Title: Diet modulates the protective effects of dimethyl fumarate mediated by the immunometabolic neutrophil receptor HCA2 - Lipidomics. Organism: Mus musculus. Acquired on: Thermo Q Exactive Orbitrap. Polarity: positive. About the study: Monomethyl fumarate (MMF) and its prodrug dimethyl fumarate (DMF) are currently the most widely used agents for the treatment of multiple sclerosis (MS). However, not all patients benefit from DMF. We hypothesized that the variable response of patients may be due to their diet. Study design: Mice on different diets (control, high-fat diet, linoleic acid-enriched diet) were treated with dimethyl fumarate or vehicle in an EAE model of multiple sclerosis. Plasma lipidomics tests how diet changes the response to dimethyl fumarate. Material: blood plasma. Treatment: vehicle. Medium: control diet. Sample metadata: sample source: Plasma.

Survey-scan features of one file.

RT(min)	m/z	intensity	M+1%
17.45	786.6635	3.0e5	-
17.45	787.6682	2.6e5	33
17.45	954.7900	2.2e5	60
17.48	808.7041	1.9e5	54
17.51	848.6964	6.3e5	53
17.56	860.7360	2.7e5	68
17.56	858.6909	2.7e5	65
17.56	867.6491	2.0e5	64
17.56	943.6796	1.9e5	72
17.59	647.5589	1.1e6	50
17.59	909.6920	4.5e5	54
17.59	689.5693	4.3e5	49
17.59	962.7571	3.5e5	84
17.59	930.7870	2.7e5	45
17.59	1176.8591	2.6e5	73
17.59	956.8037	2.5e5	47
17.59	984.7373	2.4e5	59
17.59	607.5667	2.4e5	53
17.59	684.6139	2.3e5	48
17.62	893.7211	6.1e6	60
17.62	919.7363	5.9e6	61
17.62	879.7443	2.4e6	62
17.62	853.7289	2.3e6	61
17.62	888.7664	1.7e6	62
17.62	914.7833	1.6e6	64
17.62	634.6499	1.2e6	48
17.62	656.6318	6.8e5	46
17.62	935.7098	4.2e5	73
17.62	904.7157	3.7e5	62
17.62	269.2261	3.5e5	-
17.62	597.4881	3.2e5	41
17.62	942.7246	2.8e5	-
17.62	988.7782	2.3e5	71
17.62	993.6956	2.1e5	79
17.66	994.3312	5.1e6	97
17.66	932.7351	2.0e5	54
17.66	673.5746	1.9e5	-
17.69	628.3746	1.5e6	47
17.69	906.7203	6.6e5	53
17.69	911.6717	4.9e5	62
17.69	524.4588	3.2e5	-
17.69	908.7908	3.1e5	47
17.69	836.6481	2.6e5	31
17.69	965.8071	2.4e5	70
17.69	627.5345	2.3e5	41
17.71	960.7843	2.3e5	-
17.74	1128.3172	7.8e5	108
17.74	608.6342	7.6e5	45
17.74	823.6416	5.0e5	51
17.74	630.6163	4.4e5	43
17.74	605.5483	3.8e5	40
17.74	698.6430	3.0e5	54
17.78	660.6269	2.1e6	44
17.78	638.6449	1.4e6	46
17.78	788.6535	4.4e5	50
17.78	620.6342	3.6e5	40
17.78	631.5639	2.1e5	42
17.78	841.6887	2.0e5	-
17.78	1028.8061	1.9e5	62
17.85	885.7151	6.8e5	40
17.85	804.6835	3.5e5	51
17.85	861.6575	2.5e5	42
17.89	843.6468	3.7e5	-
17.89	617.5136	2.4e5	41
17.89	985.6678	2.1e5	70
17.92	830.6979	1.6e6	53
17.92	964.7402	1.5e6	80
17.92	969.6940	1.1e6	75
17.92	888.7077	7.7e5	59
17.92	893.6630	6.0e5	38
17.92	682.6696	3.4e5	40
17.92	704.6521	3.1e5	50
17.92	884.7098	2.8e5	-
17.92	839.6693	2.0e5	40
17.95	650.6437	9.0e6	46
17.95	1322.2625	4.0e6	95
17.95	614.6225	2.0e6	48
17.95	1014.7525	1.1e6	72
17.95	1019.7090	8.1e5	77
17.95	688.5991	7.2e5	47
17.95	709.6919	3.5e5	33
17.95	1545.3742	3.4e5	90
17.95	740.6122	3.2e5	-
17.95	602.6224	2.4e5	43
17.95	1571.3957	2.3e5	106
17.95	264.2679	2.2e5	-
17.95	944.5756	2.1e5	-
17.95	827.7111	2.0e5	-
17.99	921.7506	5.0e6	59
17.99	916.7960	1.9e6	71
17.99	890.7800	1.9e6	62
17.99	881.7594	1.2e6	57
17.99	880.7142	1.1e6	61
17.99	601.5184	8.4e5	38
17.99	735.5684	6.3e5	48
17.99	958.7487	6.2e5	77
17.99	963.7043	5.4e5	-
17.99	838.6928	4.3e5	48
17.99	911.7089	3.2e5	89
17.99	938.7263	3.0e5	44
17.99	937.7246	2.9e5	-
17.99	954.7871	2.4e5	63
17.99	899.7699	2.4e5	79
17.99	932.8001	2.2e5	51
17.99	958.8187	2.1e5	56
17.99	844.6495	2.1e5	-
18.02	895.7356	6.4e6	60
18.02	599.5027	1.0e6	40
18.02	575.5027	1.0e6	39
18.02	856.7470	6.5e5	26
18.02	887.6749	4.3e5	47
18.02	613.4821	2.8e5	49
18.02	873.7534	2.5e5	84
18.06	917.7202	3.7e6	61
18.06	891.7038	3.1e6	60
18.06	912.7646	2.6e6	60
18.06	870.7247	8.8e5	-
18.06	657.5786	5.3e5	41
18.06	832.7045	4.0e5	42
18.06	933.6939	3.3e5	60
18.06	862.7075	2.0e5	47
18.10	886.7496	2.0e6	62
18.10	846.6941	1.1e6	53
18.10	837.6555	9.9e5	49
18.10	699.5949	6.8e5	47
18.10	721.5770	6.1e5	53
18.10	843.7333	5.2e5	63
18.10	907.6788	3.0e5	55
18.13	711.5682	1.3e6	52
18.18	872.7089	1.5e6	48
18.18	932.7349	3.5e5	59
18.20	1068.3482	3.1e6	104
18.20	937.6888	2.6e5	56
18.24	945.6933	1.0e7	66
18.24	961.6667	1.8e6	65
18.24	856.7132	8.6e5	62
18.24	936.7631	6.2e5	-
18.24	1014.7881	4.7e5	76
18.24	967.7365	3.7e5	58
18.24	982.7604	3.3e5	49
18.24	1036.7667	2.8e5	68
18.27	990.7532	7.1e6	73
18.27	995.7089	5.0e6	74
18.27	1040.7682	3.1e6	74
18.27	888.7640	3.1e6	52
18.27	1045.7244	2.2e6	76
18.27	914.7227	1.9e6	60
18.27	919.6781	1.5e6	60
18.27	1011.6828	9.1e5	70
18.27	1202.3338	8.3e5	112
18.27	819.6461	7.1e5	64
18.27	1061.6985	4.0e5	76
18.27	930.7850	2.7e5	45
18.27	935.6527	2.7e5	67
18.27	1032.7728	2.3e5	69
18.31	674.6412	2.0e6	45
18.31	652.6595	1.8e6	45
18.31	869.6624	1.4e6	58
18.31	814.6907	1.1e6	-
18.31	622.6487	8.3e5	41
18.31	934.7487	7.7e5	59
18.31	939.7027	6.8e5	-
18.31	634.6487	3.4e5	-
18.31	644.6308	3.3e5	-
18.35	864.7068	2.0e6	61
18.35	862.7482	6.3e5	-
18.35	788.6755	6.2e5	47
18.35	762.6600	6.2e5	45
18.35	793.6309	5.0e5	49
18.35	846.7305	4.8e5	65
18.35	767.6146	3.7e5	67
18.35	885.6358	2.3e5	44
18.35	806.7381	2.3e5	-
18.40	833.5832	2.3e6	59
18.40	869.7197	1.4e6	-
18.40	855.7426	1.2e6	54
18.40	854.6757	1.2e6	70
18.40	1612.2302	1.2e6	126
18.40	713.5493	5.7e5	55
18.40	853.6797	5.6e5	-
18.40	829.7267	5.0e5	44
18.40	777.6176	4.9e5	-
18.40	864.7630	4.5e5	64
18.40	944.7415	3.7e5	-
18.40	1741.3168	3.5e5	-
18.40	671.5029	3.2e5	-
18.40	603.4397	2.8e5	-
18.40	659.5023	2.6e5	-
18.40	1104.8570	2.4e5	68
18.40	763.6014	2.2e5	-
18.40	938.7235	2.0e5	-
18.40	1740.3155	2.0e5	-
18.40	718.6673	1.9e5	-
18.44	967.8160	8.1e5	65
18.44	941.8013	4.4e5	80
18.47	686.6408	2.8e6	54
18.47	664.6588	8.3e5	50
18.47	990.7906	5.2e5	74
18.47	1012.7653	4.5e5	60
18.47	945.7472	3.8e5	57
